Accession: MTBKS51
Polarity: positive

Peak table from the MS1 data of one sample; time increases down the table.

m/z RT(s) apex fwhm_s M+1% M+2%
650.629 924 7.1e1 11 - -
619.568 924 6.4e1 5 - -
527.417 924 6.3e1 17 - -
501.396 924 5.6e1 5 - -
678.226 924 4.7e1 10 - -
419.321 924 4.4e1 11 - -
790.554 924 4.0e1 3 - -
363.281 924 3.9e1 6 - -
313.902 924 3.9e1 5 - -
452.399 925 1.3e2 19 - -
453.406 925 7.1e1 4 - -
475.384 925 6.4e1 9 - -
380.325 925 6.2e1 5 - -
499.388 925 5.2e1 6 - -
468.353 925 5.1e1 5 - -
684.587 925 4.8e1 2 - -
514.419 925 4.7e1 3 - -
103.957 925 4.4e1 39 - -
692.664 925 3.5e1 6 - -
596.586 925 8.8e1 4 - -
512.398 925 8.4e1 9 - -
648.619 925 8.1e1 26 - -
607.577 925 7.2e1 11 - -
517.427 925 7.1e1 5 - -
603.538 925 6.3e1 8 - -
515.420 925 5.7e1 5 - -
486.484 925 5.2e1 7 - -
453.772 925 4.9e1 12 - -
544.469 926 1.4e2 21 - -
516.438 926 1.2e2 53 - -
481.440 926 1.0e2 25 - -
571.463 926 8.7e1 11 - -
598.503 926 8.7e1 4 - -
609.592 926 6.7e1 13 - -
282.272 926 6.4e1 5 - -
449.365 926 6.2e1 8 - -
676.639 926 5.9e1 13 - -
668.587 926 5.4e1 4 - -
760.545 926 4.8e1 6 - -
471.463 926 4.7e1 6 - -
